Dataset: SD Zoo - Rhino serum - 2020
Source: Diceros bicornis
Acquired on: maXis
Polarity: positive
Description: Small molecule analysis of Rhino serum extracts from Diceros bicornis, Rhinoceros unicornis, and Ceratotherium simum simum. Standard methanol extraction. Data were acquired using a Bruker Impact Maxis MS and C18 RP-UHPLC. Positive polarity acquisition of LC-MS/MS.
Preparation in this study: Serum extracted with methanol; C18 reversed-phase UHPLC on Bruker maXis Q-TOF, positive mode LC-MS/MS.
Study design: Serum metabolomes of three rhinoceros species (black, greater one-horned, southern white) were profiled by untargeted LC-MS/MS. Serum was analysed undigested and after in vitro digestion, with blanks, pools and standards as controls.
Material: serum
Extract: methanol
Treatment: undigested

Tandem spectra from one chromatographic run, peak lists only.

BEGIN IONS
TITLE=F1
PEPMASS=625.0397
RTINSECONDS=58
331.9538 14
351.9603 13
393.9720 28
413.9777 18
415.9736 18
455.9874 26
475.9946 27
477.9897 48
540.0071 125
541.0082 17
558.0181 40
622.0286 999
623.0318 177
END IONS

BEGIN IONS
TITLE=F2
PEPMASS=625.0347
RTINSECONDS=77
331.9545 14
393.9723 26
413.9773 18
415.9737 17
455.9898 22
475.9939 30
477.9893 43
540.0067 124
541.0081 17
558.0173 39
622.0287 999
623.0330 183
END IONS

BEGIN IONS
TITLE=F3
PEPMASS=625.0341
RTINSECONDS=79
331.9538 19
351.9605 11
393.9710 29
413.9767 19
415.9725 19
455.9880 24
475.9939 31
477.9894 49
540.0058 125
541.0077 16
558.0177 39
622.0287 999
623.0323 185
END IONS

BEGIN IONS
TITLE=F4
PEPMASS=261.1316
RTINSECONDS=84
131.0006 186
134.9950 44
149.0120 111
167.0228 86
261.1309 999
END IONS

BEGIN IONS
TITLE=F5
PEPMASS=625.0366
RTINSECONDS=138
331.9551 15
393.9720 24
413.9775 16
415.9746 14
455.9881 23
475.9936 24
477.9910 40
540.0074 114
541.0087 13
558.0168 34
622.0291 999
623.0325 187
END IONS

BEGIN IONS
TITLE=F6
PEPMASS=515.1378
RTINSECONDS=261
123.0398 39
279.0750 835
280.0788 235
297.0851 999
298.0893 249
339.0946 48
413.0932 338
414.0931 58
498.1098 56
515.1343 52
END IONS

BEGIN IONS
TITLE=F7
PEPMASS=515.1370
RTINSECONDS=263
140.0329 59
141.0163 76
176.0557 44
197.0759 55
219.0605 81
279.0212 66
279.0741 999
280.0771 82
297.0851 968
298.0915 200
339.1003 44
413.1025 130
455.1025 46
515.1364 148
END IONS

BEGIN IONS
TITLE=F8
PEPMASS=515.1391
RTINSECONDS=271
112.0421 17
122.0225 10
141.0176 23
148.0617 21
158.0458 65
159.0287 13
176.0562 161
177.0510 11
219.0611 166
220.0616 26
221.1120 14
253.1018 10
277.0783 20
279.0739 404
280.0767 59
297.0845 999
298.0881 149
299.0889 30
455.1113 19
515.1412 25
END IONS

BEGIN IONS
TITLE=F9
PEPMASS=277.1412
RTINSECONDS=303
98.9746 23
141.0107 25
149.0146 24
173.0503 80
174.0622 23
183.0347 27
201.0471 999
202.0511 48
219.0575 579
220.0592 41
END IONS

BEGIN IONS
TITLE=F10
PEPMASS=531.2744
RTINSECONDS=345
83.0498 11
91.0549 24
107.0862 22
111.0446 21
117.0708 14
119.0861 999
120.0893 104
129.0549 17
133.0655 164
134.0682 15
135.0804 48
157.1015 13
199.1112 10
263.1279 90
264.1317 17
END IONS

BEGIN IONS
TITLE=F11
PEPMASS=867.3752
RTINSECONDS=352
179.0714 55
437.1939 386
438.1964 143
453.1693 999
454.1729 256
455.1712 96
455.2343 48
456.1820 43
END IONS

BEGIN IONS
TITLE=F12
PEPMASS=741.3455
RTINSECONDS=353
95.0467 26
133.0884 33
193.0771 22
325.1639 38
326.1653 35
327.1439 42
329.1566 105
437.1941 999
438.1964 290
439.1994 51
453.1606 28
454.1609 23
END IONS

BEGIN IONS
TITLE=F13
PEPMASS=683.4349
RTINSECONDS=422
123.0447 76
323.1463 45
683.4326 999
END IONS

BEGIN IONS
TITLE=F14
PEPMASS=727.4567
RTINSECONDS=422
80.9482 68
195.0999 100
295.1537 66
407.2078 51
727.4590 999
END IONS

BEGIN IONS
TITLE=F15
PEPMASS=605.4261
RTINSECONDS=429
123.0462 26
255.1186 23
345.2412 21
605.4260 999
END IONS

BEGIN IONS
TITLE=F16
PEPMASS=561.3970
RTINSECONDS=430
237.1232 30
385.1846 55
561.3976 999
END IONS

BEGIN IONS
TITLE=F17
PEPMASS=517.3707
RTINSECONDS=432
123.0419 115
177.0883 81
237.1090 62
343.2194 77
457.2065 61
517.3726 999
END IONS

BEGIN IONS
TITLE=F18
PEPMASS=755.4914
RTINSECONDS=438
99.0450 54
181.0820 57
209.0805 74
355.2820 47
381.1876 47
752.5071 71
755.4929 999
END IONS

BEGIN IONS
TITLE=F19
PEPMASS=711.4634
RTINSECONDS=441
123.0432 60
137.0650 61
181.0842 63
183.0638 51
321.2060 51
343.2243 60
409.1921 57
445.3935 73
708.4945 86
711.4650 999
END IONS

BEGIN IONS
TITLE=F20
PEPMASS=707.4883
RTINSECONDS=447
123.0439 51
137.0591 27
707.4924 999
END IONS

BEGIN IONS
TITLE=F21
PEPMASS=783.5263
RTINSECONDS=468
123.0424 64
181.0861 43
184.0722 51
197.0768 58
285.1355 47
295.1500 42
427.2319 42
783.5257 999
END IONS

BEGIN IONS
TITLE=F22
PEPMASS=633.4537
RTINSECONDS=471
197.0781 47
297.1316 47
633.4555 999
END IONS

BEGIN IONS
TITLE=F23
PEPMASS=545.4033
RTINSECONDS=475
123.0421 73
209.0802 82
211.0983 37
293.1334 38
431.2354 48
543.3527 53
545.4019 999
END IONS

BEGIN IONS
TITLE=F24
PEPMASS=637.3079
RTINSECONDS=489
123.0434 95
123.0786 50
147.1181 115
163.0710 62
189.1635 51
193.0840 47
196.1059 47
231.0623 63
235.0956 50
237.1099 76
281.1301 46
295.1286 62
305.1337 59
323.1439 44
337.0228 278
393.0847 289
394.0891 80
469.1235 105
525.1796 441
526.1855 74
581.2436 999
582.2479 427
583.2452 110
637.3011 381
END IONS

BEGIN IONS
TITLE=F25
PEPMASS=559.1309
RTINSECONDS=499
149.0990 46
181.0828 68
195.0979 73
197.0840 75
205.1233 44
209.0796 111
223.0990 75
235.0985 48
237.1097 117
238.1120 76
239.1251 46
251.1289 76
253.1423 49
255.1210 57
297.1300 59
311.1342 59
357.0749 87
369.1853 51
557.2991 77
559.1309 999
END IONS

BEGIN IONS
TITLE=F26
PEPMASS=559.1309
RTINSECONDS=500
80.9491 60
123.0421 102
165.0521 102
181.0832 55
197.0787 80
235.1333 52
267.1161 71
369.1824 79
557.4760 53
559.1301 999
END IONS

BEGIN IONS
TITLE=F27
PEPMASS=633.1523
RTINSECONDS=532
123.0398 58
137.0589 60
177.0893 37
181.0871 57
183.0707 40
191.0649 37
193.0792 60
197.0793 74
223.0582 38
223.0994 52
224.0610 39
225.0703 62
237.1131 74
311.1556 43
311.1888 46
329.1605 59
341.1635 45
357.0659 45
385.1820 66
505.2709 42
633.1503 999
END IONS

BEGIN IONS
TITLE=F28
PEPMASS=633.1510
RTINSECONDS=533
123.0436 37
135.1195 18
137.0594 27
179.0691 23
181.0834 27
193.0798 26
223.0664 19
237.1040 18
239.1242 24
253.1379 18
255.1199 21
269.1349 29
295.0959 24
295.1567 26
299.0705 20
301.0618 20
329.1657 30
355.0674 20
356.0739 17
357.0695 45
358.0721 18
631.4178 19
631.4686 19
633.1494 999
END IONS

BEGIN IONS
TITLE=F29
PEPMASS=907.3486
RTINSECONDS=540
109.0667 6
123.0411 6
197.0802 8
267.1245 6
281.1319 6
295.1519 8
331.1025 6
515.1840 6
886.3668 7
887.3862 14
907.3497 999
END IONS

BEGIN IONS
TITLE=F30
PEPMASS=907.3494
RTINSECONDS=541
515.1917 8
887.3926 5
907.3506 999
END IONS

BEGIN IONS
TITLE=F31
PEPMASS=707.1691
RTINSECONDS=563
123.0449 29
137.0579 31
177.1652 16
179.0669 23
181.0834 42
184.8887 28
193.0815 27
223.0937 24
224.0632 23
237.1092 37
239.0898 21
251.1333 16
266.9939 17
269.1337 26
277.0708 18
295.1558 33
299.0619 22
300.0649 19
301.0593 28
311.1485 26
323.1462 21
341.1636 20
347.1832 20
353.1938 19
355.0690 78
357.0703 36
367.1758 21
369.1884 26
373.0919 19
381.1818 21
386.1790 15
445.1253 16
487.2178 16
705.3926 39
705.5621 17
707.1692 999
END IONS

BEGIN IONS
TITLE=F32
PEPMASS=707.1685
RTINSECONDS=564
123.0421 41
124.0863 23
137.0559 38
181.0831 34
183.0631 28
195.0987 20
197.0774 48
209.1121 20
211.0940 21
223.0630 44
223.0936 28
224.0656 24
237.1109 26
242.8470 20
255.1176 38
281.0988 26
287.0081 26
295.1562 56
299.0649 46
301.0639 55
327.1866 22
329.1631 28
349.2032 27
355.0717 41
356.0763 22
357.0658 51
358.0706 25
360.0348 24
361.0280 28
365.1879 30
369.1862 28
399.2061 25
405.2170 21
704.4709 26
705.4434 33
707.1686 999
END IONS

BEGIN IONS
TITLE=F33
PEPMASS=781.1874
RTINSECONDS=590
123.0426 37
179.1047 21
181.0861 34
193.0867 24
197.0817 25
209.0796 33
211.0952 39
255.1237 24
271.1153 18
279.1210 22
295.1522 42
299.0636 37
300.0635 23
301.0605 30
321.1220 18
323.1564 18
327.1420 22
345.1617 19
351.1756 17
355.0658 36
356.0682 80
357.0704 45
359.0298 42
361.0300 18
362.0274 17
372.1003 20
373.1023 20
374.1012 20
381.1883 20
385.1803 21
421.2287 23
430.0929 20
441.2139 18
447.1196 17
779.4019 19
781.1863 999
END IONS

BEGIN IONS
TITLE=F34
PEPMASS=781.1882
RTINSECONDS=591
123.0417 57
151.0736 20
181.0849 21
197.0741 38
198.0839 24
209.0786 41
225.0438 22
226.0460 27
237.1105 62
253.1382 26
255.1263 25
271.1189 23
283.1151 28
285.0088 40
295.1508 29
299.0619 33
311.1473 34
337.1679 19
351.1678 23
353.1628 22
355.0742 77
356.0679 56
357.0680 85
361.0185 34
363.1766 24
367.1621 28
373.1020 19
383.1947 21
409.2245 20
425.2169 40
427.2289 22
443.2278 23
463.2364 21
778.5153 20
779.3722 22
781.1863 999
END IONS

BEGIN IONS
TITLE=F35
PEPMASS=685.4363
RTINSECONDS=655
121.0612 11
123.0419 52
137.0590 22
179.0693 15
181.0845 31
183.0628 14
193.0821 14
195.0999 24
197.0833 21
216.9239 22
223.0926 18
237.1099 33
251.1275 23
253.1051 15
255.1194 28
267.1188 16
295.1538 18
309.1327 14
311.1467 27
311.1837 12
321.1721 14
323.1477 25
325.1545 14
329.1591 28
337.1632 14
339.1419 16
349.1620 12
367.1760 18
381.1469 12
381.1920 20
385.1871 14
399.2024 15
427.2337 13
683.3484 16
683.4311 25
685.4366 999
END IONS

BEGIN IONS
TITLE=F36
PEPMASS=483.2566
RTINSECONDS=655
121.0619 137
123.0424 664
137.0578 224
151.0737 129
165.0533 104
177.0888 109
179.0678 368
181.0829 485
183.0630 110
193.0831 234
195.0996 282
197.0806 241
209.0794 293
209.1160 123
223.0945 186
233.1185 103
235.1302 183
237.1103 999
238.1136 177
239.1248 107
251.0863 106
251.1258 141
277.1440 193
279.1577 146
291.1586 131
293.1335 164
295.1514 551
309.1279 131
309.1644 146
335.1841 103
349.1632 109
351.1791 172
353.1921 183
481.2051 110
481.2453 203
483.2607 296
END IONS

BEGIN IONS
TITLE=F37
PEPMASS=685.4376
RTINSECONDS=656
123.0417 24
137.0571 24
158.9660 9
179.0709 17
181.0843 13
193.0852 15
195.0998 17
197.0812 15
209.0773 15
211.0958 10
216.9248 18
223.0923 9
235.1306 10
237.1080 28
251.1259 15
253.1025 9
253.1396 10
255.1214 14
267.1217 13
269.1396 10
295.1505 20
307.1566 11
309.1273 11
311.1447 11
325.1690 15
329.1591 17
341.1586 15
343.1723 9
351.1776 10
369.1890 11
381.1881 18
383.2027 9
385.1831 9
395.1995 9
683.4579 10
685.4368 999
END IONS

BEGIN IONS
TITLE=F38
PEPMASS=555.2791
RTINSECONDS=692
121.0629 182
123.0431 999
137.0567 178
156.9902 195
158.9647 253
165.0526 188
177.0887 214
179.0714 197
179.1052 188
181.0850 708
183.0631 190
193.0850 379
195.0997 539
197.0789 388
209.0798 188
209.1145 179
221.1142 201
226.9510 239
235.1293 310
237.1116 941
238.1179 190
239.1264 175
251.1259 408
253.1052 262
255.1195 195
293.1344 203
295.1154 209
295.1539 579
307.1557 243
309.1289 187
309.1682 198
311.1444 200
325.1636 239
552.6343 247
553.2927 380
555.2769 196
END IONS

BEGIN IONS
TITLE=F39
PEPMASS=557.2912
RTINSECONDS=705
103.0118 191
123.0418 848
137.0591 396
158.9645 569
179.0688 236
181.0840 891
193.0862 481
193.1150 178
195.0999 712
197.0781 249
209.0786 207
216.9229 305
223.0962 390
226.9520 510
235.0932 190
237.1106 999
239.0927 188
239.1229 337
251.1255 496
253.1038 210
267.1201 241
269.1360 168
283.1176 225
293.1378 226
293.1738 179
295.1513 892
307.1535 207
309.1629 325
311.1469 320
325.1711 173
351.1804 179
369.1921 227
383.1965 205
423.1969 171
555.3065 347
557.2924 371
END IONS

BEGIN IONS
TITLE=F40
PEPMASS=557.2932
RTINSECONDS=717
90.9775 337
123.0419 977
137.0563 322
158.9651 242
165.0531 245
177.0884 230
179.0669 254
181.0831 657
183.0638 219
193.0829 278
195.1007 482
197.0774 233
209.0788 197
216.9223 214
223.0937 198
226.9514 482
235.1286 176
237.1105 999
239.1276 282
251.1244 327
255.1236 215
267.1223 267
293.1751 194
295.1524 580
309.1281 228
309.1691 436
311.1502 488
313.1606 177
323.1484 193
325.1625 272
351.1736 170
351.2145 193
425.2166 188
555.2783 203
555.3076 261
557.2849 344
END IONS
